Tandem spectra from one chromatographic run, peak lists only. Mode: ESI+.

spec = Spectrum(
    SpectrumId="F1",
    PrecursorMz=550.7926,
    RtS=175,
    masses=[118.0879, 136.0761, 183.1514, 200.1378, 213.1257, 229.1005, 230.1137, 240.1405, 245.1296, 263.1397, 273.0854, 311.0663, 312.1361, 321.1547, 337.2273, 343.1824, 365.2131, 399.6566, 404.1246, 472.5585, 542.2487, 549.2427],
    heights=[0.17, 0.28, 0.17, 0.19, 0.16, 0.14, 1.00, 0.14, 0.16, 0.25, 0.16, 0.14, 0.15, 0.15, 0.38, 0.15, 0.17, 0.14, 0.16, 0.21, 0.15, 0.20]
)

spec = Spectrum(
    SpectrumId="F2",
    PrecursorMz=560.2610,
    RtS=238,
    masses=[101.0738, 105.0721, 228.1163, 230.0119, 244.1623, 296.2464, 304.1737, 405.8407, 471.4734, 481.9578, 485.2894, 487.1392, 504.3441, 519.7209, 521.2479, 526.2156, 540.2220, 554.2371, 556.2402, 557.2098, 558.2286, 560.2628],
    heights=[0.02, 0.01, 0.01, 0.01, 0.01, 0.02, 0.01, 0.01, 0.01, 0.02, 0.01, 0.01, 0.01, 0.02, 0.01, 0.02, 0.01, 0.03, 0.01, 0.02, 0.02, 1.00]
)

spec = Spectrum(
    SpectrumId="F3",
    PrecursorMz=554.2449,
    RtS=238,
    masses=[195.1072, 299.7457, 311.1591, 413.2481, 431.2677, 448.2165, 454.1297, 459.1771, 459.2033, 470.1798, 475.1251, 501.2147, 502.2251, 518.2233, 519.2281, 524.2877, 533.1980, 536.2371, 537.2361, 538.2429, 544.2278, 554.2468],
    heights=[0.01, 0.01, 0.02, 0.01, 0.01, 0.01, 0.01, 0.01, 0.01, 0.01, 0.01, 0.01, 0.01, 0.01, 0.04, 0.01, 0.01, 0.17, 0.05, 0.02, 0.02, 1.00]
)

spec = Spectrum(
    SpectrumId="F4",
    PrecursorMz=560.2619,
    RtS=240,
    masses=[140.0671, 166.0591, 190.9534, 193.0146, 198.9638, 208.0045, 235.1685, 259.0810, 370.8472, 378.9632, 394.1383, 468.5141, 479.0180, 500.0566, 504.2057, 516.2011, 517.1763, 541.4258, 554.2432, 555.2554, 557.2538, 560.2635],
    heights=[0.02, 0.02, 0.03, 0.02, 0.02, 0.02, 0.02, 0.02, 0.02, 0.03, 0.02, 0.02, 0.02, 0.02, 0.03, 0.02, 0.02, 0.02, 0.03, 0.02, 0.02, 1.00]
)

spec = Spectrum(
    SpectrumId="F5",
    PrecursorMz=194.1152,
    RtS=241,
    masses=[79.0531, 84.9581, 101.0071, 107.0485, 115.9564, 134.8948, 135.0450, 136.9294, 150.9142, 152.1083, 153.0603, 154.0740, 162.0781, 165.0693, 172.9490],
    heights=[0.09, 0.07, 0.09, 0.51, 0.05, 0.06, 1.00, 0.04, 0.07, 0.08, 0.10, 0.09, 0.08, 0.06, 0.07]
)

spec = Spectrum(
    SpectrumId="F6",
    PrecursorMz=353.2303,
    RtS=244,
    masses=[93.0704, 107.0851, 109.9947, 112.0857, 114.0880, 121.0620, 124.9982, 130.0771, 134.9478, 147.1161, 150.0357, 153.0423, 170.9671, 179.0771, 258.1703, 261.1535, 281.9959, 301.2201, 311.0367, 336.7800, 351.0417, 353.2302],
    heights=[0.05, 0.06, 0.06, 0.05, 0.06, 0.10, 0.05, 0.06, 0.07, 0.06, 0.04, 0.04, 0.11, 0.07, 0.06, 0.05, 0.05, 0.08, 0.04, 0.06, 0.04, 1.00]
)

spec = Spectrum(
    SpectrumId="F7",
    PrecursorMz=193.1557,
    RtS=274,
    masses=[79.0565, 80.9952, 105.0350, 105.0718, 107.0488, 108.0533, 111.9369, 118.0668, 123.9763, 135.0450, 136.0503, 136.9281, 160.9220, 166.9984, 170.9182, 179.9195, 181.0876, 186.9285],
    heights=[0.09, 0.07, 0.06, 0.05, 0.43, 0.09, 0.08, 0.06, 0.07, 1.00, 0.19, 0.07, 0.06, 0.06, 0.05, 0.06, 0.08, 0.05]
)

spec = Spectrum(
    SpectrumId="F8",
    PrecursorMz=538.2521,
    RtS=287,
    masses=[140.0676, 152.0769, 184.0738, 206.9868, 216.9803, 284.0085, 286.8935, 317.0913, 322.8496, 332.9352, 336.2151, 404.9002, 405.8707, 423.1535, 437.2696, 502.2341, 503.2234, 518.3329, 520.2473, 521.2466, 532.5960, 538.2498],
    heights=[0.08, 0.06, 0.37, 0.07, 0.07, 0.06, 0.07, 0.07, 0.10, 0.08, 0.07, 0.07, 0.08, 0.08, 0.07, 0.25, 0.08, 0.07, 0.36, 0.14, 0.09, 1.00]
)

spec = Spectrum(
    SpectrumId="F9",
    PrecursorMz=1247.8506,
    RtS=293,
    masses=[373.2742, 431.2780, 432.2816, 433.2835, 449.2888, 839.5649, 840.5675, 841.5715],
    heights=[0.04, 1.00, 0.27, 0.04, 0.06, 0.69, 0.35, 0.10]
)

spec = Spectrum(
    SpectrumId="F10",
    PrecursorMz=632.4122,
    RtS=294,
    masses=[319.2422, 337.2598, 355.2636, 356.2686, 357.2723, 373.2755, 374.2762, 429.2303, 431.2773, 447.2424, 448.2432, 465.2530, 466.2583, 483.2615],
    heights=[0.03, 0.05, 1.00, 0.26, 0.03, 0.20, 0.08, 0.04, 0.19, 0.17, 0.04, 0.28, 0.08, 0.06]
)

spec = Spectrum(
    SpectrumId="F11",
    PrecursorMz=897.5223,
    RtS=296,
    masses=[80.9474, 82.9456, 355.2693, 431.2793, 432.2786, 453.2581, 454.2477, 471.2837, 489.2363, 490.2381, 491.2320, 492.2359, 652.3887, 855.5116, 861.5436],
    heights=[0.06, 0.03, 0.03, 0.17, 0.05, 0.17, 0.05, 0.03, 1.00, 0.31, 0.29, 0.11, 0.03, 0.04, 0.07]
)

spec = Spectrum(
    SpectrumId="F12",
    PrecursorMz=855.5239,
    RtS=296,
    masses=[120.0815, 122.0836, 203.1111, 241.1418, 249.1578, 259.1344, 355.2709, 367.2075, 427.2000, 431.2677, 432.2832, 447.2397, 448.2650, 450.2487, 453.2506, 465.2535, 466.2501, 483.2590, 651.3944, 652.3929, 719.3418, 855.5302],
    heights=[0.11, 0.07, 0.08, 0.07, 0.10, 0.08, 0.12, 0.09, 0.07, 0.14, 0.11, 0.53, 0.21, 0.07, 0.36, 0.87, 0.14, 0.24, 0.11, 0.07, 0.07, 1.00]
)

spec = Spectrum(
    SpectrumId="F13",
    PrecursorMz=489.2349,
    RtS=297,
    masses=[80.9477, 82.9449, 103.9800, 159.1164, 180.0320, 355.2615, 411.2205, 417.2338, 429.2278, 431.2758, 432.2781, 433.2413, 447.2443, 447.7417, 449.2898, 449.3199, 453.2648, 454.2636, 465.2540, 466.2596, 467.2625, 489.2329],
    heights=[0.31, 0.18, 0.10, 0.14, 0.09, 0.11, 0.16, 0.13, 0.13, 1.00, 0.18, 0.17, 0.74, 0.16, 0.11, 0.12, 0.42, 0.25, 0.81, 0.13, 0.13, 0.10]
)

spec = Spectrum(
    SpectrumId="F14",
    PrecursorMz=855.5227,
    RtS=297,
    masses=[278.1506, 288.1620, 355.2731, 393.0676, 430.1512, 431.2777, 445.2151, 447.2418, 453.2539, 458.2812, 465.2552, 466.2543, 466.7731, 483.2600, 513.2307, 522.6133, 642.3968, 651.8937, 712.3839, 717.2116, 821.4269, 855.5287],
    heights=[0.05, 0.04, 0.04, 0.05, 0.04, 0.08, 0.04, 0.25, 0.10, 0.04, 0.64, 0.17, 0.04, 0.17, 0.04, 0.04, 0.04, 0.05, 0.04, 0.04, 0.04, 1.00]
)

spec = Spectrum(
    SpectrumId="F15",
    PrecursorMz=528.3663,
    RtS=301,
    masses=[93.0726, 121.0721, 131.0728, 138.0939, 140.0671, 179.0275, 188.1486, 218.0116, 220.1335, 284.8911, 319.2444, 342.9175, 349.0644, 427.9114, 431.2766, 432.2794, 465.2526, 470.2408, 474.3423, 475.3465, 506.2828, 509.1969],
    heights=[0.10, 0.13, 0.09, 0.08, 0.10, 0.09, 0.08, 0.08, 0.11, 0.08, 0.12, 0.09, 0.08, 0.08, 1.00, 0.11, 0.27, 0.09, 0.11, 0.12, 0.08, 0.09]
)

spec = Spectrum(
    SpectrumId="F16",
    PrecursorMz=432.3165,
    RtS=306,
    masses=[93.0683, 107.0850, 140.0684, 147.1221, 161.1373, 188.9189, 199.1496, 205.1422, 214.1431, 215.1797, 222.8896, 241.1655, 249.1195, 253.0833, 271.9632, 294.1690, 321.2661, 326.8438, 327.0229, 339.2656, 376.2124, 414.3013],
    heights=[0.96, 0.67, 0.68, 0.63, 0.44, 0.45, 0.54, 0.59, 0.45, 0.56, 0.68, 0.46, 0.44, 0.48, 0.44, 0.49, 0.46, 0.47, 0.49, 1.00, 0.52, 0.97]
)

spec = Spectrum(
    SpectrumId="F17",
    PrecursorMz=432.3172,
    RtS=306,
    masses=[133.1025, 147.1193, 151.1119, 175.1530, 183.0371, 189.1300, 195.9995, 201.1582, 207.9588, 229.1965, 231.9253, 234.8798, 247.0928, 264.0706, 264.1574, 273.2238, 294.9646, 321.2594, 322.2682, 339.2699, 385.9846, 415.2991],
    heights=[0.61, 0.66, 0.55, 0.79, 0.51, 0.55, 0.77, 0.54, 0.79, 0.59, 0.45, 0.63, 0.46, 0.61, 0.59, 0.69, 0.54, 0.55, 0.69, 1.00, 0.83, 0.49]
)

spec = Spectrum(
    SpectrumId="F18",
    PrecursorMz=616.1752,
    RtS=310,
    masses=[176.9951, 186.9592, 204.9716, 254.9709, 292.9446, 344.8705, 393.9770, 426.8482, 445.6946, 450.9558, 459.7975, 477.9959, 505.1223, 539.9962, 557.1552, 557.1922, 558.1708, 567.2104, 577.1214, 591.1243, 614.1787, 616.1779],
    heights=[0.13, 0.14, 0.13, 0.17, 0.20, 0.13, 0.16, 0.13, 0.16, 0.12, 0.14, 0.26, 0.14, 0.16, 0.14, 0.14, 0.26, 0.14, 0.13, 0.14, 0.37, 1.00]
)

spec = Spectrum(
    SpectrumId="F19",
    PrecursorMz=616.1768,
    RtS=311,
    masses=[86.0946, 121.0005, 200.9520, 213.0183, 257.9252, 258.9167, 291.9330, 294.8681, 393.9588, 410.8015, 422.8383, 424.7926, 454.8653, 457.9938, 465.7780, 475.9965, 508.2238, 521.9661, 538.9975, 540.0063, 557.1647, 616.1764],
    heights=[0.16, 0.20, 0.13, 0.20, 0.18, 0.15, 0.14, 0.14, 0.17, 0.14, 0.14, 0.15, 0.14, 0.16, 0.15, 0.14, 0.17, 0.16, 0.14, 0.23, 0.27, 1.00]
)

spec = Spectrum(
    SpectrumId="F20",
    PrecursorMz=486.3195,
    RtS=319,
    masses=[90.9760, 96.0814, 140.0681, 158.9612, 192.9226, 204.9103, 225.9145, 237.1007, 254.9007, 266.9476, 272.9778, 278.1577, 289.1562, 296.8645, 321.1282, 330.8996, 368.9062, 397.2680, 421.8378, 468.3172, 470.0230, 486.3165],
    heights=[0.18, 0.08, 0.08, 0.09, 0.07, 0.08, 0.09, 0.09, 0.07, 0.08, 0.11, 0.13, 0.10, 0.10, 0.07, 0.09, 0.12, 0.10, 0.12, 0.18, 0.10, 1.00]
)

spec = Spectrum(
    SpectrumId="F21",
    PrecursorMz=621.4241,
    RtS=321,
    masses=[243.9432, 245.9362, 269.9351, 289.9409, 291.9385, 311.9482, 331.9559, 333.9536, 351.9609, 393.9775, 395.9666, 413.9728, 414.9819, 415.9773, 416.9549, 455.9895, 457.9819, 475.9954, 477.9904, 540.0066, 541.0069, 558.0199],
    heights=[0.05, 0.06, 0.05, 0.13, 0.05, 0.05, 0.14, 0.06, 0.07, 0.17, 0.08, 0.12, 0.05, 0.13, 0.06, 0.24, 0.07, 0.22, 0.50, 1.00, 0.17, 0.35]
)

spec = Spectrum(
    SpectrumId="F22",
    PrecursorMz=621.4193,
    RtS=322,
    masses=[267.9412, 287.9516, 289.9443, 290.0072, 331.9600, 333.9524, 351.9581, 373.9652, 393.9708, 395.9651, 411.9723, 413.9802, 415.9719, 455.9879, 456.9867, 457.9822, 475.9903, 477.9909, 540.0057, 541.0037, 558.0199, 621.4196],
    heights=[0.06, 0.07, 0.06, 0.05, 0.08, 0.06, 0.05, 0.08, 0.26, 0.07, 0.04, 0.10, 0.14, 0.17, 0.04, 0.07, 0.22, 0.35, 1.00, 0.08, 0.26, 0.10]
)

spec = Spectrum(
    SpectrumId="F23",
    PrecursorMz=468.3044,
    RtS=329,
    masses=[86.0966, 104.1100, 120.0799, 147.1207, 160.9271, 184.0741, 186.0270, 258.1136, 271.8922, 285.2449, 287.0435, 311.9951, 333.2055, 346.9686, 352.2960, 355.1717, 390.2372, 412.2728, 435.2531, 447.2561, 452.0475, 468.3035],
    heights=[0.10, 0.38, 0.08, 0.12, 0.07, 1.00, 0.07, 0.07, 0.12, 0.12, 0.07, 0.07, 0.08, 0.07, 0.08, 0.07, 0.07, 0.08, 0.10, 0.08, 0.12, 0.23]
)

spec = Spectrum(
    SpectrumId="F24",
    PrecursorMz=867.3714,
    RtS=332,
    masses=[169.1384, 210.9211, 328.9016, 417.2229, 453.1696, 454.1703, 455.1696, 456.1600, 464.2828, 514.8575, 568.3094, 569.6492, 768.3636],
    heights=[0.03, 0.04, 0.04, 0.04, 1.00, 0.26, 0.14, 0.03, 0.03, 0.03, 0.03, 0.03, 0.03]
)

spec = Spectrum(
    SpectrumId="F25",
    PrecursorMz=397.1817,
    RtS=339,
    masses=[80.9473, 115.9647, 131.9770, 194.0177, 194.8868, 199.9966, 202.0205, 224.0031, 269.9379, 278.8854, 292.2570, 296.0052, 311.9450, 335.1838, 339.1579, 380.1764, 384.8691, 397.1782],
    heights=[0.04, 0.07, 0.10, 0.08, 0.06, 0.06, 0.06, 0.08, 0.07, 0.07, 0.08, 0.05, 0.06, 0.09, 0.08, 0.04, 0.05, 1.00]
)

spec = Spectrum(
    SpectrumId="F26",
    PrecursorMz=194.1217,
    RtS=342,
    masses=[77.0395, 107.0301, 107.0488, 135.0446, 136.0493, 136.9345, 151.1024, 162.9054, 164.0599, 176.1052],
    heights=[0.08, 0.08, 0.47, 1.00, 0.20, 0.05, 0.06, 0.05, 0.05, 0.06]
)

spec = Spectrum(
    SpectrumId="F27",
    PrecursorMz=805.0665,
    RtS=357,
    masses=[357.2799, 415.2826, 416.2863, 433.2929, 434.2963],
    heights=[0.03, 1.00, 0.21, 0.15, 0.03]
)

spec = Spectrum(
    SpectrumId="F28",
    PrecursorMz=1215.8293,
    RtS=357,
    masses=[431.2575, 437.2654, 823.5394, 824.5427, 825.5475, 826.5468, 829.5556, 830.5663],
    heights=[0.04, 0.14, 1.00, 0.48, 0.13, 0.03, 0.21, 0.04]
)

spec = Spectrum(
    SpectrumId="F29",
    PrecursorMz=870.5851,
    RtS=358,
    masses=[82.9451, 155.0234, 216.0639, 217.0670, 245.2297, 306.2802, 337.2745, 338.2753, 417.2442, 417.2710, 418.2455, 437.2657, 460.2887, 473.2375, 474.2483, 475.2406, 476.2455, 478.2940, 479.2911, 480.2902, 489.7410, 791.0226],
    heights=[0.07, 0.05, 0.10, 0.06, 0.08, 0.14, 1.00, 0.52, 0.06, 0.05, 0.06, 0.13, 0.36, 0.11, 0.14, 0.31, 0.15, 0.83, 0.23, 0.06, 0.05, 0.06]
)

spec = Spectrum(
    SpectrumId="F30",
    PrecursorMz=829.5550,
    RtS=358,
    masses=[156.9870, 415.2837, 435.7491, 436.2478, 437.1922, 437.2656, 438.2031, 438.2666, 439.2669, 455.2773, 595.3766, 634.8947, 636.4060, 825.5328, 826.5491, 827.5170, 829.5528],
    heights=[0.03, 0.17, 0.03, 0.03, 0.58, 1.00, 0.16, 0.38, 0.03, 0.04, 0.03, 0.03, 0.03, 0.06, 0.05, 0.06, 0.28]
)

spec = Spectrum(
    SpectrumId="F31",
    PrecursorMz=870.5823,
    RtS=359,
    masses=[80.9470, 216.0664, 306.2817, 337.2742, 338.2742, 437.2673, 438.2620, 453.1798, 460.2771, 461.2368, 461.2832, 463.2364, 473.2380, 474.2457, 475.2387, 476.2459, 478.2955, 479.2941, 480.2367, 501.1690, 738.4268, 839.5363],
    heights=[0.07, 0.05, 0.17, 1.00, 0.15, 0.05, 0.16, 0.04, 0.10, 0.04, 0.04, 0.06, 0.13, 0.15, 0.34, 0.08, 0.55, 0.18, 0.05, 0.04, 0.04, 0.04]
)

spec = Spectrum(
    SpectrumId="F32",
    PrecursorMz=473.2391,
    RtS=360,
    masses=[80.9504, 82.9445, 83.0878, 109.0997, 133.0996, 175.2193, 184.0774, 193.1405, 336.2110, 337.2773, 404.2263, 413.2314, 414.1512, 415.2784, 416.2824, 431.2490, 433.3039, 434.2948, 437.2604, 439.2721, 449.2521, 467.2720],
    heights=[0.22, 0.22, 0.15, 0.13, 0.12, 0.10, 0.20, 0.10, 0.14, 0.12, 0.11, 0.20, 0.13, 1.00, 0.15, 0.51, 0.13, 0.11, 0.66, 0.19, 0.25, 0.16]
)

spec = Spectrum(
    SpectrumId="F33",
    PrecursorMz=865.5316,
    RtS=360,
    masses=[80.9490, 216.0713, 266.1640, 337.2709, 437.2670, 438.2627, 460.2995, 467.2706, 473.2432, 474.2489, 475.2400, 475.7892, 476.2141, 478.2934, 478.3605, 505.2634, 597.4091, 635.8888, 667.0938, 700.7965, 825.5267, 830.3224],
    heights=[0.09, 0.03, 0.04, 0.03, 0.18, 0.06, 0.04, 0.07, 1.00, 0.17, 0.29, 0.05, 0.04, 0.05, 0.03, 0.03, 0.04, 0.03, 0.03, 0.05, 0.04, 0.03]
)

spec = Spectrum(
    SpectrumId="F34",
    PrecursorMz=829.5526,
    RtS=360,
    masses=[129.1056, 337.2596, 357.2778, 415.2898, 433.2853, 433.3482, 437.1852, 437.2656, 438.1971, 438.2670, 439.2394, 451.2871, 491.6646, 525.8351, 627.9009, 757.5118, 826.5677, 829.5540],
    heights=[0.03, 0.04, 0.05, 0.04, 0.03, 0.04, 0.18, 1.00, 0.10, 0.33, 0.03, 0.03, 0.03, 0.04, 0.03, 0.04, 0.04, 0.13]
)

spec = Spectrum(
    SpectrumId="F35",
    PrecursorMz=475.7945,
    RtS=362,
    masses=[104.1088, 184.0721, 224.1028, 240.1014, 271.1424, 280.1505, 289.1540, 300.1578, 337.2061, 337.2674, 380.8343, 413.2365, 414.2363, 415.2792, 416.2982, 419.2420, 431.2483, 437.2638, 449.2576, 467.2670, 473.1886, 473.2396],
    heights=[0.20, 0.70, 0.18, 0.21, 0.23, 0.66, 0.41, 0.13, 0.22, 0.15, 0.13, 0.30, 0.13, 0.27, 0.18, 0.19, 0.23, 0.52, 1.00, 0.14, 0.16, 0.17]
)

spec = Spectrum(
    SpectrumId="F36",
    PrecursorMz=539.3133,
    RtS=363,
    masses=[86.0959, 104.1077, 105.1126, 146.9812, 337.2733, 483.2498, 484.2525],
    heights=[0.05, 0.40, 0.03, 0.08, 0.09, 1.00, 0.12]
)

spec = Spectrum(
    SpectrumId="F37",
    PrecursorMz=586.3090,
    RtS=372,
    masses=[86.0952, 104.1079, 146.9839, 313.2776, 314.2708, 377.8632, 415.2201, 459.2480, 460.2487, 460.3621, 461.2574, 518.3225, 519.3210],
    heights=[0.04, 0.31, 0.14, 0.09, 0.05, 0.03, 0.05, 1.00, 0.17, 0.04, 0.04, 0.26, 0.09]
)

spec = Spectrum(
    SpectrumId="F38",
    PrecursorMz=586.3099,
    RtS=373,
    masses=[86.0996, 104.1078, 105.1093, 146.9806, 168.9814, 200.9554, 256.0215, 313.2788, 348.7825, 386.7921, 412.2571, 415.1802, 423.7161, 447.8267, 459.2541, 460.2490, 461.2570, 509.2045, 518.3276, 583.2305, 584.3315, 584.4827],
    heights=[0.12, 0.52, 0.08, 0.09, 0.08, 0.08, 0.06, 0.12, 0.06, 0.06, 0.06, 0.06, 0.07, 0.07, 1.00, 0.38, 0.06, 0.06, 0.37, 0.08, 0.20, 0.06]
)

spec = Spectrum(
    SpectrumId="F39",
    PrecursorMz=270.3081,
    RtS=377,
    masses=[90.9780, 97.9701, 102.1277, 132.9274, 160.9580, 183.1113, 184.2128, 186.2224, 193.9124, 223.0456, 251.1612],
    heights=[0.18, 0.17, 0.13, 0.14, 0.16, 0.12, 0.20, 1.00, 0.14, 0.12, 0.10]
)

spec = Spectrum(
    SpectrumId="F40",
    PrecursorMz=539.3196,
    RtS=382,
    masses=[104.1082, 128.9533, 134.9989, 156.0800, 158.0919, 164.9267, 173.0759, 200.9529, 218.0960, 281.2952, 314.8492, 316.9226, 336.9285, 340.9351, 343.2176, 355.3051, 364.2983, 416.1332, 485.2593, 493.2770, 537.2584, 539.3152],
    heights=[0.03, 0.07, 0.04, 0.05, 0.05, 0.04, 0.05, 0.18, 0.04, 0.05, 0.03, 0.04, 0.05, 0.04, 0.03, 0.04, 0.03, 0.03, 0.02, 0.04, 0.03, 1.00]
)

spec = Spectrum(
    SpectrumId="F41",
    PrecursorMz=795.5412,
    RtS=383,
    masses=[130.9712, 165.0572, 173.0935, 180.0634, 200.9508, 216.9291, 226.9561, 270.9892, 277.1345, 320.8616, 321.2275, 352.9030, 394.8770, 432.9655, 456.8492, 506.2713, 556.8795, 596.9529, 617.0052, 624.7841, 697.5314, 795.5413],
    heights=[0.06, 0.11, 0.07, 0.07, 0.07, 0.09, 0.25, 0.08, 0.07, 0.13, 0.06, 0.08, 0.07, 0.08, 0.15, 0.07, 0.08, 0.07, 0.08, 0.08, 0.07, 1.00]
)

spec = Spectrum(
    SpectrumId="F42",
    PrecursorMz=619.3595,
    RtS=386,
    masses=[228.0480, 229.0522, 245.9385, 247.9348, 331.9573, 337.2811, 353.9508, 373.9612, 393.9715, 413.9779, 414.9519, 415.9754, 416.9728, 455.9923, 456.9973, 457.9828, 475.9940, 477.9874, 540.0061, 541.0046, 558.0151, 583.3336],
    heights=[0.20, 0.06, 0.07, 0.06, 0.11, 0.07, 0.07, 0.06, 0.24, 0.21, 0.07, 0.07, 0.08, 0.22, 0.06, 0.11, 0.23, 0.48, 1.00, 0.08, 0.35, 0.15]
)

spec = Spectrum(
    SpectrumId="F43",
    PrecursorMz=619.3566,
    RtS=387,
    masses=[186.9637, 228.0486, 289.9463, 291.9417, 331.9607, 351.9581, 353.9469, 393.9731, 413.9787, 415.9733, 416.9612, 455.9870, 457.9858, 475.9943, 477.9859, 478.9893, 538.0088, 540.0063, 541.0101, 558.0165, 583.3315, 601.3429],
    heights=[0.07, 0.31, 0.12, 0.11, 0.09, 0.07, 0.06, 0.28, 0.24, 0.16, 0.06, 0.23, 0.18, 0.24, 0.39, 0.06, 0.06, 1.00, 0.12, 0.43, 0.08, 0.06]
)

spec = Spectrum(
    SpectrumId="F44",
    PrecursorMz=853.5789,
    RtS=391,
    masses=[184.0659, 200.9561, 226.9506, 270.9843, 301.2063, 336.9322, 346.8970, 352.8971, 378.9227, 384.1933, 415.1236, 444.8300, 551.5071, 604.2870, 625.6038, 650.9257, 666.4817, 670.6121, 708.7476, 794.6026, 811.0192, 853.5765],
    heights=[0.13, 0.09, 0.24, 0.10, 0.10, 0.10, 0.09, 0.10, 0.15, 0.14, 0.09, 0.10, 0.09, 0.10, 0.10, 0.09, 0.10, 0.18, 0.09, 0.11, 0.10, 1.00]
)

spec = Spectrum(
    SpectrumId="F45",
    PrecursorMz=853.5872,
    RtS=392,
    masses=[175.0414, 184.0769, 185.0682, 200.9522, 224.2278, 263.0391, 301.0025, 304.9852, 306.9023, 306.9848, 310.9110, 345.1947, 446.9041, 647.0308, 667.4889, 670.6131, 750.9944, 792.5621, 794.6062, 835.5747, 851.5840, 853.5865],
    heights=[0.06, 0.07, 0.08, 0.12, 0.09, 0.07, 0.07, 0.07, 0.07, 0.09, 0.15, 0.07, 0.15, 0.07, 0.07, 0.18, 0.07, 0.08, 0.12, 0.07, 0.08, 1.00]
)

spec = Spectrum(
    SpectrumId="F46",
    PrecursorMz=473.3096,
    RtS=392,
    masses=[128.9518, 133.9773, 135.0019, 140.0691, 168.0835, 170.2038, 185.9508, 190.0057, 200.9512, 201.0905, 231.0456, 255.2293, 310.0133, 319.1859, 341.1970, 378.7655, 401.2231, 402.8270, 433.2056, 471.2910, 471.3643, 473.3116],
    heights=[0.21, 0.08, 0.13, 0.12, 0.09, 0.08, 0.06, 0.10, 0.30, 0.13, 0.10, 0.16, 0.09, 0.10, 0.06, 0.11, 0.08, 0.10, 0.07, 0.11, 0.07, 1.00]
)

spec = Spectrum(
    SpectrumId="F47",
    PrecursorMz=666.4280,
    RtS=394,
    masses=[89.0617, 124.9983, 140.0651, 184.0732, 190.9259, 252.1625, 264.2625, 264.9280, 278.9684, 319.7953, 341.2005, 346.7851, 395.8908, 406.7736, 439.2113, 446.7333, 511.1902, 528.0046, 551.3196, 567.0650, 621.9758, 663.4527],
    heights=[0.11, 0.08, 0.06, 1.00, 0.07, 0.06, 0.08, 0.08, 0.07, 0.07, 0.10, 0.06, 0.10, 0.07, 0.08, 0.07, 0.06, 0.09, 0.09, 0.09, 0.08, 0.15]
)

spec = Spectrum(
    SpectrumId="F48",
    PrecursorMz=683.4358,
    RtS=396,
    masses=[123.1177, 128.9537, 158.9630, 171.9397, 209.0188, 270.9165, 302.8252, 315.1887, 341.2098, 423.7202, 442.8932, 446.8641, 452.1537, 477.3230, 494.2545, 567.1278, 600.9721, 610.9473, 669.3951, 681.0568, 681.4588, 683.4366],
    heights=[0.07, 0.04, 0.04, 0.06, 0.05, 0.04, 0.05, 0.05, 0.07, 0.05, 0.05, 0.04, 0.04, 0.05, 0.05, 0.07, 0.04, 0.04, 0.04, 0.05, 0.04, 1.00]
)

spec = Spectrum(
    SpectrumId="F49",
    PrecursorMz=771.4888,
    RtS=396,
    masses=[90.9789, 124.9996, 147.1223, 158.9613, 184.0712, 184.8893, 210.1467, 226.9497, 232.9109, 294.9396, 301.2072, 321.2566, 357.2730, 358.3046, 362.9273, 365.7953, 437.2000, 564.6970, 614.8460, 636.9625, 710.3965, 771.4867],
    heights=[0.22, 0.11, 0.12, 0.17, 0.26, 0.12, 0.11, 1.00, 0.22, 0.11, 0.13, 0.12, 0.24, 0.16, 0.17, 0.11, 0.21, 0.15, 0.12, 0.17, 0.14, 0.83]
)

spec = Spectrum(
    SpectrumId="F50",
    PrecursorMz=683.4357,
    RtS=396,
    masses=[104.1082, 133.0937, 135.0015, 148.9554, 235.1526, 295.9577, 336.9200, 342.2049, 345.2372, 346.2844, 355.2627, 427.2286, 495.2794, 502.8365, 512.2626, 530.8721, 548.7921, 588.7348, 597.3043, 680.8016, 680.9593, 683.4364],
    heights=[0.07, 0.08, 0.07, 0.07, 0.09, 0.06, 0.07, 0.06, 0.12, 0.06, 0.07, 0.07, 0.11, 0.07, 0.07, 0.08, 0.09, 0.06, 0.07, 0.13, 0.07, 1.00]
)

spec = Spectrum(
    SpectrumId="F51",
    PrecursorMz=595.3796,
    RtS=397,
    masses=[90.9768, 162.9087, 184.1377, 184.8807, 184.8958, 184.9820, 192.9211, 200.9557, 227.1284, 234.9376, 239.1269, 252.8798, 321.1264, 372.1998, 409.1117, 458.9930, 481.1349, 505.3188, 563.8842, 593.2855, 593.4701, 595.3836],
    heights=[0.10, 0.07, 0.06, 0.08, 0.09, 0.09, 0.07, 0.12, 0.06, 0.10, 0.09, 0.14, 0.06, 0.08, 0.07, 0.09, 0.08, 0.06, 0.08, 0.06, 0.06, 1.00]
)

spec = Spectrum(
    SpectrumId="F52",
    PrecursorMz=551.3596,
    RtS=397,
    masses=[141.0707, 182.8941, 184.0703, 202.9007, 264.2712, 265.2703, 288.9710, 311.2894, 345.1144, 345.2382, 346.2341, 346.7891, 348.9536, 363.1925, 413.1513, 450.8043, 461.0450, 485.3114, 516.3026, 549.2808, 549.3567, 551.3562],
    heights=[0.08, 0.12, 0.10, 0.07, 0.20, 0.07, 0.09, 0.10, 0.07, 0.10, 0.08, 0.06, 0.08, 0.10, 0.12, 0.07, 0.07, 0.13, 0.06, 0.07, 0.22, 1.00]
)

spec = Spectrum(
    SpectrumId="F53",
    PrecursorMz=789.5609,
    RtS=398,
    masses=[90.9771, 102.0686, 125.0016, 128.9556, 174.9562, 184.0748, 200.9645, 226.9537, 252.8818, 253.8775, 254.9064, 310.9270, 378.9084, 395.2787, 398.2811, 402.8042, 409.1232, 446.9013, 499.3335, 615.1762, 640.7404, 789.5619],
    heights=[0.11, 0.08, 0.08, 0.08, 0.10, 0.91, 0.10, 0.11, 0.08, 0.09, 0.09, 0.11, 0.17, 0.09, 0.10, 0.07, 0.16, 0.14, 0.10, 0.07, 0.08, 1.00]
)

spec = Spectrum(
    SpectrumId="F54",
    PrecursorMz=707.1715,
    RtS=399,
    masses=[86.0975, 113.0957, 125.0092, 184.0751, 185.0736, 200.9529, 204.0874, 226.9549, 266.9289, 299.1392, 378.9158, 394.8860, 405.1503, 424.2485, 447.1053, 477.1860, 527.7425, 584.8091, 652.2676, 661.5030, 673.4080, 676.3875],
    heights=[0.08, 0.04, 0.04, 1.00, 0.10, 0.08, 0.03, 0.10, 0.03, 0.04, 0.10, 0.03, 0.05, 0.05, 0.03, 0.04, 0.04, 0.03, 0.04, 0.04, 0.04, 0.03]
)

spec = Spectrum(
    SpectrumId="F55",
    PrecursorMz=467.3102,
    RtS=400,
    masses=[90.9760, 97.1018, 123.0424, 192.9164, 215.0881, 236.1360, 284.1316, 286.0440, 287.0216, 288.0250, 289.0120, 291.1143, 293.1477, 296.9020, 298.1086, 308.0412, 343.2167, 359.9962, 392.2096, 465.3183, 465.7392, 467.3072],
    heights=[0.09, 0.08, 0.08, 0.09, 0.08, 0.09, 0.08, 0.09, 0.13, 0.08, 0.09, 0.13, 0.07, 0.11, 0.12, 0.18, 0.08, 0.09, 0.11, 0.12, 0.08, 1.00]
)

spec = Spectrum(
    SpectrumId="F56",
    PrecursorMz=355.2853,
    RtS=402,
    masses=[77.0106, 80.9488, 87.0257, 94.9444, 97.0168, 97.0479, 101.0441, 103.0205, 109.0927, 113.0374, 119.0511, 125.0032, 143.0845, 175.1503, 203.1777, 233.1527, 254.2057, 258.8740, 269.1871, 343.1786, 353.2675, 355.2801],
    heights=[0.08, 0.14, 0.09, 0.11, 0.11, 0.08, 0.18, 0.10, 0.09, 0.09, 0.22, 0.08, 0.08, 0.10, 0.15, 0.09, 0.09, 0.09, 0.08, 0.16, 0.10, 1.00]
)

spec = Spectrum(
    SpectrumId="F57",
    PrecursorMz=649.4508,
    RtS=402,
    masses=[90.9782, 135.0012, 160.0740, 178.9668, 200.9530, 247.1725, 252.8695, 294.9425, 309.2747, 310.8869, 310.9511, 311.2555, 314.0921, 320.8656, 378.8228, 395.1715, 518.1661, 520.7789, 633.6569, 646.3590, 647.4180, 649.4456],
    heights=[0.23, 0.11, 0.09, 0.08, 0.14, 0.11, 0.10, 0.14, 0.11, 0.10, 0.10, 0.08, 0.09, 0.08, 0.15, 0.09, 0.08, 0.08, 0.10, 0.14, 0.10, 1.00]
)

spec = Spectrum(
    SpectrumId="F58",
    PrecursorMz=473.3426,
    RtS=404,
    masses=[132.0998, 134.9998, 137.1305, 164.9191, 177.1672, 184.8897, 200.8698, 200.9564, 213.0414, 251.1932, 269.8300, 319.1599, 334.1494, 360.2298, 378.2202, 395.1706, 405.1833, 415.2845, 458.3743, 471.1938, 471.3338, 473.3458],
    heights=[0.06, 0.04, 0.05, 0.05, 0.05, 0.05, 0.06, 0.22, 0.05, 0.04, 0.05, 0.06, 0.04, 0.04, 0.06, 0.03, 0.04, 0.04, 0.04, 0.04, 0.05, 1.00]
)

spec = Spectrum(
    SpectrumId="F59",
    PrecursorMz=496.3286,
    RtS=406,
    masses=[80.9464, 90.9778, 104.1057, 158.9658, 181.0866, 184.8857, 224.8838, 226.9514, 234.0712, 252.8763, 261.1507, 277.1425, 283.2677, 294.8708, 326.9979, 341.1888, 429.1723, 439.2863, 456.3146, 475.3768, 493.3617, 496.3311],
    heights=[0.07, 0.59, 0.11, 1.00, 0.09, 0.10, 0.07, 0.66, 0.12, 0.07, 0.10, 0.10, 0.12, 0.10, 0.08, 0.08, 0.08, 0.07, 0.09, 0.09, 0.07, 0.95]
)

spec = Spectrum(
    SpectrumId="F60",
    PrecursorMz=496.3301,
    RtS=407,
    masses=[83.0554, 90.9771, 132.9767, 142.9483, 158.9647, 190.8954, 201.2240, 212.2446, 226.9497, 252.8753, 253.8799, 256.2327, 261.1063, 275.1151, 312.8295, 381.3213, 430.3341, 454.2585, 455.3016, 493.3744, 494.2620, 496.3264],
    heights=[0.12, 0.54, 0.06, 0.06, 1.00, 0.06, 0.06, 0.06, 0.32, 0.06, 0.07, 0.06, 0.10, 0.09, 0.07, 0.07, 0.09, 0.08, 0.06, 0.06, 0.08, 0.61]
)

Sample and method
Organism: Enterococcus faecium
MS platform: maXis
Preparation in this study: Cultures frozen, freeze-thawed, extracted with methanol, dried and resuspended in 50% methanol with sulfadimethoxine. Thermo UltiMate UPLC, Kinetex polar C18, Bruker maXis HD Q-ToF, positive ESI MS/MS.
Run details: extract: methanol; strain: Enterococcus faecium ERV102; medium: fecal culture medium with bile salts; material: bacterial culture; method: polar C18 reverse phase, positive ESI, maXis Q-ToF; time: 72 h anaerobic incubation
Project: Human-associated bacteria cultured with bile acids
